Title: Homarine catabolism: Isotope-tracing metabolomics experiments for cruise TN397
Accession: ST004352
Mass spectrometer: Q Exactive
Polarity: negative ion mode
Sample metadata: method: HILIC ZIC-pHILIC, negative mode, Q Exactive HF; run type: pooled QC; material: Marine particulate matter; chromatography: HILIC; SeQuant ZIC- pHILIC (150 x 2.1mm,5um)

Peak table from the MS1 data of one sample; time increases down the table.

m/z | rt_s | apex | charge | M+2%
73.016 | 134 | 2.1e5 | - | -
201.077 | 134 | 1.5e5 | - | -
199.061 | 134 | 1.5e5 | - | -
108.039 | 134 | 1.4e5 | - | -
100.003 | 134 | 4.9e4 | - | -
226.952 | 134 | 4.5e4 | - | -
108.019 | 135 | 4.6e5 | - | -
134.071 | 135 | 4.6e5 | - | -
177.078 | 135 | 4.2e5 | - | -
99.019 | 135 | 4.2e5 | - | -
149.046 | 135 | 4.2e5 | - | -
146.071 | 135 | 4.1e5 | - | -
121.040 | 135 | 3.9e5 | - | -
84.019 | 135 | 3.5e5 | - | -
125.035 | 135 | 2.9e5 | - | -
148.062 | 135 | 2.8e5 | - | -
94.004 | 135 | 2.8e5 | - | -
112.051 | 135 | 2.7e5 | - | -
94.040 | 135 | 2.7e5 | - | -
160.062 | 135 | 2.5e5 | - | -
98.035 | 135 | 2.5e5 | - | -
161.046 | 135 | 2.3e5 | - | -
138.030 | 135 | 2.1e5 | - | -
152.046 | 135 | 2.0e5 | - | -
135.030 | 135 | 1.9e5 | - | -
127.050 | 135 | 1.9e5 | - | -
120.019 | 135 | 1.9e5 | - | -
174.078 | 135 | 1.9e5 | - | -
146.046 | 135 | 1.7e5 | - | -
93.019 | 135 | 1.7e5 | - | -
80.024 | 135 | 1.7e5 | - | -
187.073 | 135 | 1.6e5 | - | -
109.051 | 135 | 1.5e5 | - | -
96.008 | 135 | 1.5e5 | - | -
183.067 | 135 | 1.4e5 | - | -
150.030 | 135 | 1.2e5 | - | -
193.073 | 135 | 9.3e4 | - | -
115.050 | 135 | 9.1e4 | - | -
164.057 | 135 | 9.0e4 | - | -
125.071 | 135 | 8.5e4 | - | -
